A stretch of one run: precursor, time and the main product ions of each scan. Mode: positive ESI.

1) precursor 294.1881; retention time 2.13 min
160.1128 25
162.0801 100
162.1212 25

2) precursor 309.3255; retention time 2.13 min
148.1029 100

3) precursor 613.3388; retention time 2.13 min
284.0405 20
356.0608 20
357.0691 40
357.1010 20
358.0522 40
613.3318 100

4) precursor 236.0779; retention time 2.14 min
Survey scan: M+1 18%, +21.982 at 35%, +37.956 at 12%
41.0380 7
73.0864 15
95.0426 7
96.0521 7
104.0554 7
114.1241 15
114.1331 15
115.1291 36
116.1370 7
120.0384 15
121.0443 7
152.0502 7
163.0513 7
164.0576 15
165.0617 100
166.0526 7
166.0743 15
190.0685 7
208.1535 7

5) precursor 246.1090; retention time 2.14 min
41.0398 67
42.0315 33
43.0580 67
55.0506 33
55.0569 33
56.0476 33
57.0696 33
58.9942 67
67.0581 67
69.0706 67
69.0764 33
70.0621 100
81.0657 67
81.0745 67
83.0847 100
86.9862 67
87.0242 100
88.0760 67
116.0522 67
142.1579 67
175.0960 67
184.2190 67

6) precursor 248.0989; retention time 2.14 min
74.0603 100
81.0657 100
137.0509 100
147.0565 100

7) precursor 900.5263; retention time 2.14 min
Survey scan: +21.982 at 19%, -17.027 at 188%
184.0703 50
625.5097 50
692.5353 50
692.5538 50
697.5329 50
754.5643 50
782.5300 50
782.5732 100
782.6086 50

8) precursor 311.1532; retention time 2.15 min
69.0670 50
97.0669 50
122.0682 100
152.0690 50
172.0448 50

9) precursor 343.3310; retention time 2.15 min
76.0432 25
240.2363 100
282.2714 50
326.3011 25

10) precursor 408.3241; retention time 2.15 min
89.0585 100
195.1209 50

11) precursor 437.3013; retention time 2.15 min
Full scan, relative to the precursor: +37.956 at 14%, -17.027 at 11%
75.0490 33
83.0846 33
111.1146 33
113.0023 100

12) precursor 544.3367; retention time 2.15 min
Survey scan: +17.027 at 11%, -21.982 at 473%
146.9711 33
184.0757 67
339.2846 67
339.2976 33
485.2425 100
485.2703 100

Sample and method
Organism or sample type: Homo sapiens
Mass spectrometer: ABI Sciex 6600 TripleTOF
Strain: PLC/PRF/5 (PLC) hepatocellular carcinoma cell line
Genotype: wild type
Material: Cultured cells
This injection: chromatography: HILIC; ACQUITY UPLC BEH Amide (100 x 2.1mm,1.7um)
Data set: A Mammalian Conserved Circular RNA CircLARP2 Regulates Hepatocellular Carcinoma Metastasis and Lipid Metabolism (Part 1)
